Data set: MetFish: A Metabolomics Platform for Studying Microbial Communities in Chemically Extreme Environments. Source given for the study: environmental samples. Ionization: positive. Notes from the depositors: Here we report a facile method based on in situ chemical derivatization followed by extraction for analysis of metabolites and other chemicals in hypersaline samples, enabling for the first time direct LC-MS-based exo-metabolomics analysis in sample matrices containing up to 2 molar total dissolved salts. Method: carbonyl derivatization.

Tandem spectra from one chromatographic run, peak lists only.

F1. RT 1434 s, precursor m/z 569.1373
	130.065[13]
	160.076[4]
	173.107[38]
	183.092[10]
	185.107[7]
	186.077[4]
	186.093[5]
	201.102[100]
	202.105[6]
	276.067[7]

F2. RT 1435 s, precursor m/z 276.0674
	143.060[3]
	144.081[5]
	157.076[7]
	158.096[7]
	159.092[10]
	168.081[3]
	169.076[14]
	170.084[28]
	183.092[15]
	185.107[100]

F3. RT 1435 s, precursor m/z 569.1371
	130.065[16]
	160.076[4]
	173.107[37]
	183.092[9]
	185.107[8]
	186.077[4]
	186.093[4]
	201.102[100]
	202.106[7]
	276.067[6]

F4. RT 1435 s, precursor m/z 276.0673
	143.061[4]
	144.081[4]
	157.076[7]
	158.096[6]
	159.092[10]
	168.081[3]
	169.076[13]
	170.084[28]
	183.092[12]
	185.107[100]

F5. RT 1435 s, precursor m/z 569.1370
	130.065[15]
	173.107[36]
	183.092[13]
	185.107[6]
	186.077[4]
	186.093[5]
	201.102[100]
	202.105[5]
	237.070[4]
	276.067[8]

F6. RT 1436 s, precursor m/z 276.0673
	143.060[4]
	144.081[5]
	157.076[7]
	158.096[7]
	159.092[10]
	168.081[3]
	169.076[14]
	170.084[29]
	183.092[15]
	185.107[100]

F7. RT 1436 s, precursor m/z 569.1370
	130.065[15]
	160.075[4]
	173.107[37]
	183.092[9]
	185.107[7]
	186.077[4]
	201.102[100]
	202.106[6]
	237.068[4]
	276.067[7]

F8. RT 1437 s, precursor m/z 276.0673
	143.060[3]
	144.081[5]
	157.076[7]
	158.096[6]
	159.092[10]
	168.081[3]
	169.076[13]
	170.084[28]
	183.092[14]
	185.107[100]

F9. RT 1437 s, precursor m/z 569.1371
	130.065[14]
	160.076[5]
	173.107[38]
	183.092[7]
	185.107[8]
	186.093[4]
	201.102[100]
	202.105[6]
	237.069[3]
	276.068[4]

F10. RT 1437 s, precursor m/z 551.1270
	183.092[100]
	306.102[56]
	307.109[61]
	308.117[100]
	309.140[30]
	322.133[77]
	338.165[57]
	352.181[61]
	372.082[39]
	386.096[33]

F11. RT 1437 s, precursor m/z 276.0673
	143.060[4]
	144.081[5]
	157.076[7]
	158.096[7]
	159.092[11]
	168.081[4]
	169.076[15]
	170.084[29]
	183.092[23]
	185.107[100]

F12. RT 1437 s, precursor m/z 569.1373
	130.065[15]
	160.076[4]
	173.107[38]
	183.092[8]
	185.107[7]
	186.094[4]
	201.102[100]
	202.105[6]
	237.068[4]
	276.067[5]

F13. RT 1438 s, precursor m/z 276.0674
	143.060[4]
	144.081[5]
	157.076[7]
	158.096[6]
	159.092[11]
	168.081[3]
	169.076[14]
	170.084[29]
	183.092[19]
	185.107[100]

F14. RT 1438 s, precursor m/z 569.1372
	130.065[14]
	160.075[4]
	173.107[37]
	183.092[9]
	185.107[7]
	186.077[3]
	201.102[100]
	202.106[6]
	237.069[4]
	276.067[7]

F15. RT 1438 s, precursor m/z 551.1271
	183.092[100]
	306.102[47]
	307.109[51]
	308.117[89]
	309.140[27]
	322.133[63]
	338.165[53]
	352.181[47]
	372.083[37]
	386.096[32]

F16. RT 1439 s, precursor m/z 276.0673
	143.060[4]
	144.081[4]
	157.076[7]
	158.096[7]
	159.092[10]
	168.081[3]
	169.076[14]
	170.084[28]
	183.092[17]
	185.107[100]

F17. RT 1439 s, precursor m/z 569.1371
	130.065[14]
	160.075[5]
	173.107[36]
	183.092[10]
	185.107[6]
	186.077[4]
	186.093[4]
	201.102[100]
	202.105[5]
	276.067[5]

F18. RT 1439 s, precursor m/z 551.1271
	183.092[100]
	276.068[20]
	306.102[35]
	307.109[40]
	308.117[67]
	322.133[48]
	338.165[38]
	352.181[36]
	372.082[28]
	386.095[20]

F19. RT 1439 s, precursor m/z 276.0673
	143.060[3]
	144.081[4]
	157.076[7]
	158.096[7]
	159.092[10]
	168.081[4]
	169.076[14]
	170.084[28]
	183.092[14]
	185.107[100]

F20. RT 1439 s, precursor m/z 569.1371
	130.065[16]
	173.107[36]
	183.091[11]
	185.107[8]
	186.077[4]
	186.093[4]
	201.102[100]
	202.105[5]
	237.070[4]
	276.067[8]

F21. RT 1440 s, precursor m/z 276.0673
	143.060[4]
	144.081[5]
	157.076[7]
	158.096[7]
	159.092[11]
	168.081[4]
	169.076[14]
	170.084[29]
	183.092[14]
	185.107[100]

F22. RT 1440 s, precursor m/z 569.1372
	130.065[16]
	160.076[4]
	173.107[36]
	183.092[13]
	185.107[6]
	186.093[4]
	201.102[100]
	202.105[6]
	237.069[4]
	276.068[8]

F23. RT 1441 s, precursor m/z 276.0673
	143.060[3]
	144.081[4]
	157.076[7]
	158.096[6]
	159.092[11]
	168.081[3]
	169.076[13]
	170.084[29]
	183.092[12]
	185.107[100]

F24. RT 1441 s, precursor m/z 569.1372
	130.065[12]
	173.107[37]
	183.091[11]
	185.107[9]
	186.077[4]
	186.093[4]
	201.102[100]
	202.105[5]
	237.069[3]
	276.067[8]

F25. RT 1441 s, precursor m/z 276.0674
	143.060[4]
	144.081[5]
	157.076[7]
	158.096[7]
	159.092[11]
	168.081[4]
	169.076[14]
	170.084[29]
	183.092[14]
	185.107[100]

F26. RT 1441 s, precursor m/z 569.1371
	130.065[14]
	173.107[36]
	183.092[13]
	185.107[8]
	186.077[4]
	186.094[4]
	201.102[100]
	202.105[5]
	237.069[4]
	276.067[9]

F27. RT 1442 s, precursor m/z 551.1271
	183.092[100]
	306.102[47]
	307.109[59]
	308.117[93]
	322.133[71]
	323.141[30]
	338.165[56]
	352.181[49]
	372.081[37]
	386.094[32]

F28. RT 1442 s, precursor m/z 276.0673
	143.060[4]
	144.081[5]
	157.076[7]
	158.096[7]
	159.092[11]
	168.081[3]
	169.076[15]
	170.084[30]
	183.092[11]
	185.107[100]

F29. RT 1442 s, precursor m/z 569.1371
	130.065[14]
	160.076[5]
	173.107[39]
	183.092[13]
	185.107[7]
	186.093[5]
	201.102[100]
	202.105[6]
	237.069[4]
	276.067[8]

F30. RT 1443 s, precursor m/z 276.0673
	143.061[3]
	144.081[5]
	157.076[7]
	158.096[7]
	159.092[10]
	168.081[3]
	169.076[13]
	170.084[29]
	183.092[11]
	185.107[100]

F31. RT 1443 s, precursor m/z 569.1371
	130.065[13]
	160.075[4]
	173.107[36]
	183.092[10]
	185.107[9]
	186.077[4]
	186.093[4]
	201.102[100]
	202.105[5]
	276.067[7]

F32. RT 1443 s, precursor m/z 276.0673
	143.061[3]
	144.081[5]
	157.076[7]
	158.096[7]
	159.092[10]
	168.081[3]
	169.076[14]
	170.084[29]
	183.092[11]
	185.107[100]

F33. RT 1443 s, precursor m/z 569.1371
	130.065[14]
	160.076[4]
	173.107[35]
	183.092[12]
	185.107[8]
	186.093[4]
	201.102[100]
	202.105[5]
	237.069[4]
	276.067[9]

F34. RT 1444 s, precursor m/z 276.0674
	143.061[4]
	144.081[5]
	157.076[7]
	158.096[7]
	159.091[11]
	168.081[4]
	169.076[14]
	170.084[30]
	183.092[12]
	185.107[100]

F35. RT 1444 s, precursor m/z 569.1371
	130.065[14]
	160.076[4]
	173.107[38]
	183.092[13]
	185.107[8]
	186.077[4]
	186.093[3]
	201.102[100]
	202.105[6]
	276.067[8]

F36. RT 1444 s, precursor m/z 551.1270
	183.092[80]
	306.102[60]
	307.109[54]
	308.117[100]
	309.141[34]
	322.133[82]
	338.165[59]
	352.181[57]
	372.082[38]
	386.095[36]

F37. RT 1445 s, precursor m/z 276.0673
	143.060[4]
	144.081[5]
	157.076[7]
	158.096[7]
	159.092[11]
	168.081[4]
	169.076[14]
	170.084[30]
	183.092[13]
	185.107[100]

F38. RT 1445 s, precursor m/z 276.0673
	143.060[4]
	144.081[5]
	157.076[7]
	158.096[7]
	159.092[11]
	168.081[4]
	169.076[14]
	170.084[29]
	183.092[13]
	185.107[100]

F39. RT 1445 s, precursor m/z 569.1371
	130.065[14]
	160.075[4]
	173.107[34]
	183.092[12]
	185.107[8]
	186.077[5]
	186.093[4]
	201.102[100]
	202.105[5]
	276.067[7]

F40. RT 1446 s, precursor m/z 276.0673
	143.061[4]
	144.081[5]
	157.076[7]
	158.096[7]
	159.092[11]
	168.081[3]
	169.076[14]
	170.084[29]
	183.092[12]
	185.107[100]

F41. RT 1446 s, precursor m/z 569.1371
	130.065[16]
	160.076[4]
	173.107[37]
	183.092[11]
	185.107[8]
	186.077[4]
	186.093[5]
	201.102[100]
	202.105[4]
	276.067[7]

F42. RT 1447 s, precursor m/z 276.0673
	143.060[3]
	144.081[5]
	157.076[7]
	158.096[7]
	159.092[11]
	168.081[3]
	169.076[14]
	170.084[30]
	183.092[10]
	185.107[100]

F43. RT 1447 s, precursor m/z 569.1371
	130.065[17]
	160.076[5]
	173.107[34]
	183.092[16]
	185.107[8]
	186.078[4]
	186.093[6]
	201.102[100]
	202.106[6]
	276.067[8]

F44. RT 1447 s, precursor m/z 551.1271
	183.092[100]
	306.102[41]
	307.110[57]
	308.118[88]
	322.133[67]
	323.139[25]
	338.164[47]
	352.181[47]
	371.083[30]
	372.083[36]

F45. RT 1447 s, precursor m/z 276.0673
	143.061[4]
	144.081[5]
	157.076[7]
	158.096[7]
	159.092[11]
	168.081[3]
	169.076[14]
	170.084[29]
	183.092[12]
	185.107[100]

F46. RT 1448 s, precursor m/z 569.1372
	130.065[15]
	160.076[5]
	173.107[33]
	183.092[13]
	185.107[7]
	186.077[3]
	186.093[5]
	201.102[100]
	202.106[5]
	276.067[8]

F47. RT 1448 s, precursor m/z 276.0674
	143.061[3]
	144.081[5]
	157.076[7]
	158.096[6]
	159.092[11]
	168.081[3]
	169.076[13]
	170.084[29]
	183.092[10]
	185.107[100]

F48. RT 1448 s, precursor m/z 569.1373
	130.065[14]
	160.076[4]
	173.107[33]
	183.092[12]
	185.107[8]
	186.077[4]
	186.093[5]
	201.102[100]
	202.105[5]
	276.067[8]

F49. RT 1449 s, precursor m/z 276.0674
	143.061[3]
	144.081[5]
	157.076[7]
	158.096[7]
	159.092[11]
	168.081[3]
	169.076[14]
	170.084[30]
	183.092[11]
	185.107[100]

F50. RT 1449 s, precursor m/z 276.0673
	143.061[3]
	144.081[5]
	157.076[7]
	158.096[7]
	159.091[11]
	168.081[3]
	169.076[14]
	170.084[29]
	183.092[9]
	185.107[100]

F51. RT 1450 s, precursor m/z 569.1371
	130.065[12]
	173.107[36]
	183.092[17]
	185.107[9]
	186.077[4]
	186.093[4]
	201.102[100]
	202.105[5]
	237.069[4]
	276.067[10]

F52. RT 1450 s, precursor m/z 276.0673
	143.061[4]
	144.081[5]
	157.076[8]
	158.096[7]
	159.092[11]
	168.081[3]
	169.076[14]
	170.084[31]
	183.092[9]
	185.107[100]

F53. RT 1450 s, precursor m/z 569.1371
	130.065[14]
	160.075[4]
	173.107[36]
	183.092[13]
	185.107[8]
	186.093[5]
	201.102[100]
	202.105[5]
	237.070[3]
	276.068[11]

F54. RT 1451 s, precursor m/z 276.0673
	143.061[3]
	144.081[4]
	157.076[7]
	158.096[6]
	159.092[11]
	168.081[3]
	169.076[13]
	170.084[29]
	183.092[10]
	185.107[100]

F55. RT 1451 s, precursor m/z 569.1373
	130.065[13]
	160.076[3]
	173.107[39]
	183.092[13]
	185.107[7]
	186.093[5]
	201.102[100]
	202.106[7]
	237.069[3]
	276.067[9]

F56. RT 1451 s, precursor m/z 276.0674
	143.061[3]
	144.081[4]
	157.076[7]
	158.096[7]
	159.091[11]
	168.081[4]
	169.076[13]
	170.084[30]
	183.092[7]
	185.107[100]

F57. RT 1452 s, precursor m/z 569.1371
	130.065[16]
	160.076[4]
	173.107[39]
	183.092[15]
	185.107[10]
	186.093[4]
	201.102[100]
	202.105[7]
	237.068[4]
	276.067[12]

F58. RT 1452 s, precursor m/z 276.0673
	143.061[3]
	144.081[5]
	157.076[7]
	158.096[7]
	159.091[11]
	168.081[3]
	169.076[14]
	170.084[31]
	183.092[7]
	185.107[100]

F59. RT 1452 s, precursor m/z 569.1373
	130.065[14]
	160.076[4]
	173.107[38]
	183.092[15]
	185.107[9]
	186.077[3]
	186.093[4]
	201.102[100]
	202.105[6]
	276.067[10]

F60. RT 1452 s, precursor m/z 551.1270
	183.092[100]
	306.102[58]
	307.109[62]
	308.118[99]
	309.141[39]
	322.134[92]
	338.165[63]
	352.181[59]
	372.082[50]
	386.096[47]
